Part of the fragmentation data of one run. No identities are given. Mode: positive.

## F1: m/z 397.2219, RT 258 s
mz,intensity
80.0467,68
108.0408,70
115.9607,164
129.1009,106
140.1478,77
154.1572,69
182.0815,54
183.0926,75
195.0564,69
197.0947,68
198.1021,54
211.1218,112
224.0762,67
225.1418,55
236.1182,141
252.1479,999
253.1522,124
280.1467,56
297.1655,70
298.1516,188
395.1321,146
397.2191,250

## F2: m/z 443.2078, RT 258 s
mz,intensity
121.0817,87
130.0652,98
131.0698,134
145.1107,79
157.0744,85
169.0805,94
182.0827,188
183.0906,80
209.0935,82
214.0709,104
223.0925,91
296.1795,86
300.1480,999
300.1917,111
301.1546,223
302.1641,95
328.1580,89
330.1001,81
346.1442,88
359.1595,78
399.1583,82
443.2071,610

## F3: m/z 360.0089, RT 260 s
mz,intensity
105.0311,105
105.0657,87
110.0682,140
130.0656,166
136.0755,91
142.0640,161
144.0448,92
151.0795,85
170.0850,87
183.0936,129
199.0854,999
200.0208,89
200.0910,245
203.0855,94
232.1458,89
237.0628,86
242.1055,133
246.0681,95
255.1474,129
260.0591,96
283.1422,91
314.1072,90

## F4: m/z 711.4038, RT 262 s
mz,intensity
120.0794,310
169.1337,180
197.1292,202
199.1101,908
227.1024,939
229.1201,175
229.1527,194
244.1320,175
245.1230,178
298.1715,405
299.1829,197
342.1793,201
344.1814,999
345.1839,424
397.2442,542
427.2745,161
454.2274,165
455.2613,215
472.2908,231
496.3071,386
555.3240,194
583.3216,314

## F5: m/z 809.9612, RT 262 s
mz,intensity
166.0888,63
169.1344,89
183.1495,53
195.1112,95
197.1293,69
200.1373,80
228.1329,59
229.1559,64
263.1357,514
264.1420,73
268.1638,61
308.1946,62
325.1894,59
360.1901,999
361.1945,369
362.1925,104
395.2661,59
460.2520,51
537.3080,61
620.3305,58
638.3528,76
735.4168,51

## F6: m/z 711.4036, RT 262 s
mz,intensity
101.0712,320
110.0689,362
199.1072,719
200.1437,488
211.1393,296
217.1240,309
227.1043,503
229.1160,341
229.1567,522
230.1120,442
245.1273,477
297.1842,394
298.1723,471
310.0911,293
342.1772,362
344.1764,999
345.1887,482
345.7086,312
397.2392,576
455.2644,493
496.3103,426
583.3240,392

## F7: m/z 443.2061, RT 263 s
mz,intensity
120.0823,267
130.0655,246
145.0509,131
155.0459,97
156.1033,170
182.0840,145
183.1450,102
185.0681,216
209.1392,102
250.0953,99
250.1325,999
251.1333,161
268.1071,116
274.1076,121
283.1588,112
287.1134,130
298.1017,100
300.1471,861
301.1500,456
399.2247,107
400.2015,119
443.2058,464

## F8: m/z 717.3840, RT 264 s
mz,intensity
120.0804,164
126.0530,96
169.1335,396
197.1275,144
230.1161,115
245.1140,999
246.1138,135
268.2013,120
310.1396,272
337.1855,133
342.1770,177
381.2137,264
409.2071,435
410.2139,179
455.2632,204
456.2633,103
472.2891,161
480.2824,136
508.2743,344
509.2747,124
583.3228,323
584.3228,232

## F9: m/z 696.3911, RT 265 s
mz,intensity
120.0795,99
156.1210,88
167.1190,83
169.1339,105
183.1126,115
195.1129,78
200.1390,464
217.1335,125
228.1305,114
229.1525,72
245.1135,999
246.1172,124
342.1794,155
358.2141,92
427.2715,123
440.2539,74
455.2641,148
467.2697,108
486.2695,115
583.3209,294
584.3187,142
638.3443,153

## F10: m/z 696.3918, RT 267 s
mz,intensity
120.0813,108
126.0536,90
155.1171,77
183.1122,70
195.1125,123
200.1385,542
201.1432,77
209.0907,73
217.1331,69
228.1318,104
245.1140,999
246.1151,123
308.1949,104
342.1810,245
409.2383,73
427.2690,88
455.2651,156
472.2881,79
555.3312,71
583.3233,199
584.3220,69
638.3474,98

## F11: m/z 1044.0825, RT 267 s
mz,intensity
227.1013,44
245.1125,999
246.1154,128
325.1913,37
342.1810,83
355.1597,65
373.1678,53
409.2399,46
455.2625,64
472.2870,58
486.2705,38
537.2994,41
583.3221,364
584.3243,113
638.3474,46
682.3937,42
827.4255,295
828.4280,172
829.4351,54
866.4762,41
1032.6035,82
1033.6246,65

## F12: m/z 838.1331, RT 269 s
mz,intensity
148.0629,65
167.1209,61
197.1278,79
226.1211,85
230.1136,75
245.1126,999
246.1145,66
340.1614,75
342.1812,101
343.1867,58
427.2761,80
453.2487,116
454.2517,61
455.2605,154
472.2950,73
523.2672,104
537.2893,91
583.3212,180
584.3215,86
635.3380,63
653.3580,138
827.4288,156

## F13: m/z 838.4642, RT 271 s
mz,intensity
173.1264,165
229.1547,169
245.1136,999
246.1193,202
296.1959,313
308.1998,191
340.1570,172
341.1508,168
342.1764,267
355.1558,156
453.2425,294
455.2646,230
472.2955,204
555.3221,182
583.3220,368
584.3291,297
620.3482,156
638.3394,195
653.3449,165
821.4177,297
827.4399,283
828.4201,169

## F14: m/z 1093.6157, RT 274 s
mz,intensity
199.1067,101
227.1013,316
228.1048,46
228.1341,54
229.1169,109
247.1278,73
342.1811,77
344.1810,999
345.1837,193
454.2274,79
455.2252,61
455.2627,108
472.2403,98
583.3212,226
584.3206,110
638.3492,57
865.4681,58
926.4971,417
927.4996,249
928.5005,85
1032.6033,62
1033.6101,61

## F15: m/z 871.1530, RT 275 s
mz,intensity
197.1308,166
199.1062,347
212.1315,143
226.1180,164
227.1011,285
229.1184,224
326.1758,134
340.1599,151
342.1793,209
344.1797,999
345.1797,251
425.2415,141
427.2654,134
453.2419,236
455.2636,223
472.2904,223
540.2826,147
555.3293,133
583.3219,515
638.3445,256
653.3635,391
654.3570,171

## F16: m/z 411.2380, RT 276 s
mz,intensity
111.0763,61
155.0801,49
169.0743,99
182.0784,56
196.0838,56
197.0946,116
198.1026,153
208.1016,57
224.1167,71
236.1196,117
237.1259,116
249.1048,53
252.1486,999
253.1524,204
255.0997,72
266.1634,123
267.1670,84
296.0974,90
297.1735,81
298.1553,127
324.0393,50
411.2361,531

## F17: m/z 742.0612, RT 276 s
mz,intensity
102.0598,184
155.1146,310
169.1310,196
183.1114,321
183.1481,237
187.0740,243
197.1319,212
200.1381,999
203.1421,206
211.1466,356
222.1227,186
227.1092,186
228.1333,235
229.1511,421
308.2035,190
332.0858,220
338.1480,249
475.2216,180
634.8406,192
638.3468,239
666.3438,255
667.0103,233

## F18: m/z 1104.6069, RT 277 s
mz,intensity
187.1086,155
200.1406,312
227.0995,402
228.1339,194
229.1146,164
245.1161,264
308.1966,173
309.1573,188
325.1966,151
344.1792,999
409.2284,166
554.3231,137
583.3260,215
819.4398,154
926.4897,214
949.5176,148
982.5355,146
990.5503,179
991.0405,300
991.5558,273
1032.6237,146
1104.6067,259

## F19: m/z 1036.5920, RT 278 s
mz,intensity
86.1043,149
227.1030,222
229.1151,239
242.1612,175
245.1166,172
294.1989,154
326.1664,182
338.1281,215
344.1801,999
345.1843,177
346.1783,212
454.2285,387
583.3298,378
584.3179,160
594.3203,144
622.0294,173
638.3616,149
682.3932,219
751.4358,149
830.4344,153
926.4964,324
927.5078,217

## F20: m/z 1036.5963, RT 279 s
mz,intensity
86.0969,216
198.1250,230
199.1098,220
227.1032,519
228.1213,264
229.1113,181
229.1546,336
237.2005,191
308.1970,228
327.2137,171
344.1803,999
345.1859,336
454.2287,315
455.2654,226
472.2236,222
472.3006,175
474.2732,183
583.3204,671
584.3245,317
742.3290,191
926.5056,248
927.5043,248

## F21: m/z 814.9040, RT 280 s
mz,intensity
86.0969,205
87.0586,109
139.0878,162
155.0807,217
169.1348,136
211.1394,127
213.1117,122
229.1445,144
230.1115,168
246.1432,144
332.9811,112
343.1947,999
344.2003,146
345.2081,131
357.1842,187
359.1258,121
428.1805,117
553.2585,144
666.3673,105
672.4741,110
699.2773,109
812.3452,119

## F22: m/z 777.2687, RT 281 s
mz,intensity
86.0996,128
96.0451,412
113.0705,192
120.0786,141
126.0547,133
144.0619,136
176.0107,236
212.2001,142
213.2080,124
230.2075,207
270.1368,136
307.2325,128
308.2267,129
325.2479,999
326.2018,124
326.2487,225
328.2572,120
337.2348,141
355.2549,165
356.2564,117
373.2636,516
453.2308,143

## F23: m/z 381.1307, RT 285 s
mz,intensity
81.0672,89
85.0451,87
95.0943,114
110.0835,89
129.1016,105
143.0042,126
145.0629,91
162.9697,100
167.0705,106
197.0772,89
212.9180,106
216.0094,91
223.0748,95
279.0299,109
289.0259,97
313.2003,178
314.2178,104
337.1639,117
338.1591,88
344.2209,89
361.1374,93
381.1316,999

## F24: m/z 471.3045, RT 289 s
mz,intensity
79.0522,128
81.0690,145
84.0818,133
101.0263,120
102.0912,999
103.0971,125
108.0471,112
123.1173,471
128.1067,160
131.0835,128
164.9346,143
167.0320,125
225.1526,117
226.1481,170
248.1085,130
259.0824,125
278.1314,184
296.0988,127
301.1779,120
375.6574,115
469.1873,142
471.2991,639

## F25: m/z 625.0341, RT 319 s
mz,intensity
289.9409,24
331.9520,33
393.9701,44
413.9760,25
415.9694,31
455.9857,29
475.9942,48
477.9904,69
540.0048,159
541.0090,42
558.0154,56
622.0280,999
623.0309,367

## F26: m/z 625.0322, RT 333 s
mz,intensity
331.9539,25
393.9690,48
413.9743,28
415.9704,23
455.9876,34
457.9813,21
475.9931,30
477.9883,71
540.0049,161
541.0069,41
558.0145,55
622.0277,999
623.0308,373

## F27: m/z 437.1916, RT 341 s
mz,intensity
98.0929,108
105.0678,96
110.0689,222
111.0522,111
114.9815,97
115.0220,122
143.0778,96
157.0646,120
189.0404,99
204.0583,96
204.9508,111
213.1180,96
238.8781,97
257.8743,99
272.1367,97
281.8926,111
283.1270,97
296.1419,139
374.4255,111
386.2134,94
394.0736,99
437.1950,999

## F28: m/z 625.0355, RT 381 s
mz,intensity
269.9347,21
331.9537,28
351.9563,30
393.9678,46
413.9762,32
415.9712,32
455.9847,48
475.9939,31
477.9902,67
540.0045,146
541.0096,55
558.0156,58
622.0283,999
623.0312,391

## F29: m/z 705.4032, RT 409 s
mz,intensity
205.0079,91
220.0333,88
257.0261,87
267.0909,95
360.2277,87
362.1506,88
368.7625,86
423.2444,713
424.2490,189
424.3633,93
425.2523,145
437.2605,159
451.2813,95
518.3238,84
607.4222,999
607.5989,97
608.4296,384
608.9490,95
609.4244,153
639.3566,134
644.0148,216
645.0057,113

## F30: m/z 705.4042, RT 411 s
mz,intensity
80.9473,107
144.0618,114
200.1335,114
235.1601,112
238.1771,115
267.0875,147
323.9895,122
344.2174,105
367.2716,112
390.7035,133
423.2419,588
424.2543,210
437.2654,315
438.2672,191
451.2890,177
578.2839,107
607.4280,999
608.4304,374
630.3867,110
643.9841,110
644.0235,154
661.9954,119

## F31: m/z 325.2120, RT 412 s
mz,intensity
91.0540,142
95.0846,113
106.0686,100
107.0868,114
109.1013,97
121.1015,97
145.1084,107
151.0060,100
153.9848,104
159.0126,99
159.1305,102
161.1251,97
181.9157,123
200.0013,97
209.1112,113
241.0799,113
264.1558,121
265.1777,99
267.1072,109
281.1057,119
323.1929,133
325.2108,999

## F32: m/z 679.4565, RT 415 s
mz,intensity
114.0542,56
126.0556,99
144.0638,76
233.0706,49
236.0173,52
236.2128,52
251.1706,49
285.1055,52
292.2282,64
310.0738,50
311.2510,50
322.2368,98
341.2329,52
343.7749,49
347.9855,48
365.1338,111
369.2792,51
371.1519,59
372.2096,55
479.1907,49
677.2097,51
679.4583,999

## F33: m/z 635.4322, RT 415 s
mz,intensity
164.9275,45
169.1866,51
193.9698,40
197.0214,40
233.1206,52
246.1150,40
261.1406,47
315.1838,40
321.2331,40
327.1879,40
337.1729,48
343.2285,42
364.6818,53
365.1353,131
370.8418,43
384.1577,48
424.8588,48
427.0906,43
447.0235,46
559.3873,46
577.4045,43
635.4326,999

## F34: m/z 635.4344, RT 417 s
mz,intensity
120.0799,89
165.0163,94
189.0159,86
242.8608,98
254.8319,83
264.1946,97
293.0647,86
295.1441,87
313.2003,86
315.1885,82
322.2885,103
325.2032,103
330.3351,85
337.0983,104
364.8640,89
369.1633,103
384.9139,83
391.0648,86
399.0137,82
403.0461,82
581.6921,80
635.4304,999

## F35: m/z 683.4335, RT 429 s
mz,intensity
183.1028,46
184.8909,49
185.8891,53
216.0943,45
228.1986,51
233.1205,45
265.8484,56
286.8607,50
301.1371,109
302.1393,90
324.0147,50
339.7624,48
345.2386,70
355.2091,54
359.1159,56
386.2023,47
405.2179,47
406.1651,50
427.1156,46
449.2036,55
641.3188,52
683.4320,999

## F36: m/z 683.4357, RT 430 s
mz,intensity
97.0525,102
126.0583,99
146.8979,88
148.0784,101
149.0184,91
155.0350,98
184.8932,95
247.2016,97
277.2169,88
277.9754,87
293.2197,104
301.1372,113
302.1413,90
317.2699,91
323.2638,87
335.1907,87
358.2162,88
381.9911,92
405.1745,143
643.9952,101
656.7742,101
683.4302,999

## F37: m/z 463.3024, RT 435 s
mz,intensity
107.0864,53
111.0429,44
127.0371,46
145.0965,46
160.0798,54
187.0861,47
188.0798,44
199.0913,103
209.0980,55
215.0909,50
218.0682,52
229.1574,55
238.2949,59
261.1250,56
317.0254,48
323.2453,91
324.2496,47
337.1695,87
345.2433,185
346.2405,66
377.1938,82
463.3019,999

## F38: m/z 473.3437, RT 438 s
mz,intensity
90.9800,57
109.0992,58
136.0639,62
141.1088,76
142.0620,96
171.0038,62
175.1065,75
185.1336,59
215.1571,63
219.1113,73
239.0993,57
300.1818,86
310.7987,65
327.2281,72
343.2259,65
375.2491,63
380.7174,61
390.2162,63
419.8423,59
453.3708,61
455.3198,63
473.3445,999

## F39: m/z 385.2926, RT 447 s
mz,intensity
128.0585,100
131.0836,75
138.9098,71
150.0854,74
160.8855,88
213.0747,88
217.0156,82
228.1805,78
244.1047,96
256.2650,79
261.0443,104
266.1043,76
270.0619,83
283.0855,80
286.1674,76
325.1390,82
327.2299,239
328.2401,159
333.1555,82
345.2286,93
360.1750,83
385.2941,999

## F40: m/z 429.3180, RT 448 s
mz,intensity
112.9699,95
116.9681,98
119.0324,103
125.1287,88
128.9599,88
129.0546,139
142.9448,100
160.1074,103
203.1140,118
212.1559,118
215.1660,109
247.1327,91
247.1577,103
282.2367,96
295.2125,111
305.1513,103
324.3225,183
327.2330,139
351.7967,100
372.1944,103
375.2493,100
429.3167,999

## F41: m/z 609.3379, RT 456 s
mz,intensity
173.0219,109
268.1578,101
301.1783,123
302.1277,106
307.1758,97
308.2205,89
313.2125,96
319.6927,101
321.2384,156
327.2280,489
328.2299,413
329.2498,226
335.1725,97
338.7995,115
341.2112,91
394.6940,96
438.2918,106
443.1287,91
470.1358,88
471.2312,96
554.0456,101
609.3378,999

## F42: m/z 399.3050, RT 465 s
mz,intensity
107.0494,90
111.0429,71
112.0843,82
115.9630,165
116.9733,78
117.9570,68
137.1024,73
155.0374,67
159.0027,76
182.0579,78
227.0798,67
232.0521,75
233.2012,71
262.1020,75
274.8159,66
275.9671,68
285.2569,75
316.1306,74
317.0006,72
339.2421,78
343.2144,67
399.3066,999

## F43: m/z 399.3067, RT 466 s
mz,intensity
116.9703,93
125.0287,122
130.9653,145
131.9522,96
133.1055,123
134.9788,133
149.1275,159
169.1117,96
171.9749,113
182.0740,118
191.9046,106
248.9798,100
259.1049,95
267.1982,116
269.1937,100
298.9813,138
301.1506,101
309.9712,127
329.9633,162
380.2795,152
381.3152,98
399.3042,999

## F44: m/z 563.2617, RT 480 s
mz,intensity
133.9577,45
136.0710,49
175.0305,56
192.9470,46
232.0768,45
281.1693,49
291.2314,49
293.2011,50
309.2193,50
321.2263,45
327.2178,64
345.2473,49
348.1190,49
350.2923,58
351.2658,45
412.8868,47
503.7654,50
504.2027,48
504.2536,49
540.3294,44
561.1287,53
563.2648,999

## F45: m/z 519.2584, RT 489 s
mz,intensity
144.0617,67
175.0173,45
180.0920,54
181.1339,62
193.1956,54
219.1351,48
223.0097,48
249.1012,60
250.9252,70
251.0463,104
252.0463,64
252.1187,69
307.1062,139
333.2029,57
351.2516,48
363.1623,173
363.2277,53
364.1855,151
392.8479,45
467.1795,55
479.3521,51
519.2549,999

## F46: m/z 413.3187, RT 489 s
mz,intensity
134.0935,129
135.0366,97
151.1100,94
156.1011,108
159.1256,101
162.0526,94
169.9555,113
182.8877,88
207.1052,106
219.2028,103
251.1396,111
258.1620,101
290.8200,104
305.2800,131
310.0916,110
330.2415,125
345.2510,118
353.2524,99
399.0141,103
410.4709,103
411.3481,90
413.3215,999

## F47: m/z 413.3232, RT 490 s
mz,intensity
82.9429,84
119.0821,98
120.0975,89
135.0504,90
139.1044,98
149.1348,80
153.9725,78
162.9117,81
171.0768,86
184.0670,101
189.9875,87
207.1167,93
240.7468,80
277.2632,80
301.1433,83
303.1581,133
324.2222,87
327.1170,130
350.3369,97
370.2567,86
398.3116,81
413.3210,999

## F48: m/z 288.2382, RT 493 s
mz,intensity
91.0559,693
95.0913,492
119.0849,567
133.1016,492
135.0797,512
145.1036,622
147.1140,442
149.0895,683
151.1098,778
157.0971,567
163.1111,432
163.1500,527
179.1408,517
189.1644,522
191.1395,462
201.1627,512
203.1380,693
205.1548,477
211.1466,582
213.1570,783
229.1513,542
269.2263,999

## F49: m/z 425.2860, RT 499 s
mz,intensity
62.8965,78
132.9976,84
135.0734,97
143.0375,88
144.8404,84
169.0160,109
174.9067,105
184.8957,109
185.0038,77
190.0229,78
208.0272,106
227.1756,94
285.8144,100
287.1702,75
301.1332,95
313.2074,103
327.2282,75
328.1458,78
341.2402,77
351.2525,78
402.2005,117
425.2869,999

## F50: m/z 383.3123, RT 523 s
mz,intensity
83.0878,624
95.0963,425
115.0925,425
124.9931,482
128.1102,383
132.9954,539
163.1480,418
199.1532,446
212.2370,482
214.2522,659
217.0596,383
226.2060,461
230.9966,390
240.2350,390
277.1108,404
291.2437,375
307.2139,411
327.2296,375
343.2408,411
345.0329,446
381.1793,383
383.3163,999

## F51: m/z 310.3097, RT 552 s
mz,intensity
95.0807,106
100.0755,130
100.1133,102
108.0429,106
111.0471,111
114.0945,114
116.1098,108
121.1080,123
124.1168,120
138.0069,99
142.1213,109
159.0624,109
159.1204,95
168.8635,111
170.8661,88
187.8699,94
245.7346,104
256.2644,104
262.1050,101
268.2974,97
290.8908,90
310.3103,999

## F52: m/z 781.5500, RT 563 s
mz,intensity
85.0249,246
145.0450,182
191.1435,220
220.1625,313
261.2234,186
279.2393,264
289.2160,999
289.2846,147
290.2192,341
302.8292,250
307.2260,343
313.2722,864
314.2729,216
363.2567,161
381.2555,186
382.2791,141
399.2520,153
439.2866,149
619.4905,325
620.4897,388
778.5575,172
781.5386,147

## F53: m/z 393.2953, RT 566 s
mz,intensity
44.9581,21
120.0778,29
121.0303,84
133.1031,23
145.1012,20
149.0226,999
150.0264,162
151.0283,28
167.0351,40
174.9935,22
184.8849,23
189.0077,23
197.9907,25
233.1304,36
238.0157,23
241.2404,21
281.1715,26
294.1273,23
349.2413,24
350.2064,22
355.2874,20
393.2912,166

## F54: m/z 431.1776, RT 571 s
mz,intensity
87.9418,54
113.0649,67
119.0865,54
121.1036,61
136.1173,57
149.1031,60
156.9688,55
162.9043,66
191.1837,60
201.1310,57
214.9968,57
221.0103,62
233.2375,65
244.9562,62
259.2039,55
345.1989,71
351.2189,56
375.1875,71
394.3499,63
415.1583,69
429.3244,108
431.1784,999

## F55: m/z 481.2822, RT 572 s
mz,intensity
110.0313,79
143.0873,95
146.0653,63
167.9890,75
170.9154,83
200.1999,98
221.0486,84
224.0109,67
244.8411,75
263.2551,86
279.1793,79
284.8137,78
295.2191,73
309.1853,69
326.9621,66
360.3256,69
427.4150,82
441.3260,82
445.3942,70
465.3590,86
478.4505,63
481.2818,999

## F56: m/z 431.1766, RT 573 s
mz,intensity
107.0822,87
109.1096,89
143.0826,70
147.0833,74
194.0472,68
220.1187,70
235.2361,74
257.1534,68
262.2273,83
267.0486,72
283.2693,68
293.2007,70
341.0896,78
346.1301,78
348.0261,68
373.2302,93
374.2563,82
399.2200,77
415.1461,68
417.1299,77
428.3483,85
431.1754,999

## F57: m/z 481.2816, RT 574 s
mz,intensity
82.9411,77
110.0919,106
123.1135,103
184.8838,100
222.1186,84
235.0320,78
235.0686,97
274.1111,90
283.0787,78
283.2527,75
311.3106,81
336.1444,80
360.2125,77
375.3724,80
412.2242,75
428.4102,94
432.3441,75
433.2994,90
442.2452,91
444.3336,99
478.4381,78
481.2829,999

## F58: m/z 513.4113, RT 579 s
mz,intensity
107.9645,21
147.1147,16
165.0853,17
184.8768,17
240.8855,17
257.2524,18
267.1624,20
283.2661,22
286.9009,16
291.0130,16
293.2008,16
318.7939,17
328.2323,16
356.9868,15
363.7828,15
381.7849,16
433.2913,15
454.2010,21
457.3625,17
472.2756,21
511.4978,17
513.4113,999

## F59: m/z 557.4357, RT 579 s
mz,intensity
79.9757,23
125.0598,26
148.0034,30
156.1010,30
196.0878,24
206.1194,26
217.0976,30
272.2418,27
293.2144,24
327.2295,27
327.2570,25
337.8081,27
338.2360,27
350.2548,25
389.3373,24
417.3170,25
437.9503,26
476.2191,23
498.9315,25
515.3548,23
555.4717,23
557.4369,999

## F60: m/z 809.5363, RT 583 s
mz,intensity
95.0168,137
145.0677,89
146.9243,98
248.1180,93
265.1001,93
269.2393,88
279.2359,100
284.8098,119
321.2286,99
339.2911,112
403.2217,95
511.2858,280
512.2978,146
535.2797,107
597.4988,91
615.5057,158
633.4824,169
791.5231,805
792.5281,406
793.5339,95
807.5541,371
809.5376,999

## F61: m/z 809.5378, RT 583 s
mz,intensity
177.0902,73
191.1453,67
284.8160,76
320.2400,71
327.2535,105
417.3616,69
484.2909,69
509.3200,78
511.2865,302
512.2852,85
535.2888,108
603.5292,91
615.4900,130
615.5470,115
633.5141,73
791.5258,376
791.6063,87
792.5216,307
793.5385,180
805.5314,69
807.5408,348
809.5359,999

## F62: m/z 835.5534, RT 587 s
mz,intensity
174.0036,78
184.8943,82
190.8970,121
199.0607,71
285.8512,73
319.2323,94
329.2523,78
342.7844,79
414.2853,79
535.2917,156
536.2953,92
537.3013,320
641.5057,104
660.5042,109
817.5406,474
817.6382,94
818.0613,97
818.5443,369
819.5515,180
833.5493,454
833.9772,72
835.5488,999

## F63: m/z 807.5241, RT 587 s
mz,intensity
175.1277,39
285.8094,35
313.2710,72
319.2228,122
320.2390,35
342.7807,58
375.2610,52
497.2725,42
511.2878,163
512.2990,39
526.2966,38
551.2960,73
552.2785,45
592.5049,62
617.5071,58
629.9227,35
631.4857,71
791.5270,163
792.5285,65
795.3771,36
805.5420,79
807.5218,999

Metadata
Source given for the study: environmental samples
Instrument: maXis
Preparation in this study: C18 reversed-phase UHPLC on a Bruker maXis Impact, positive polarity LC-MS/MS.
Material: bacterial isolate
Setting: cave
Data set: Cave Bacteria Metabolic Profiling
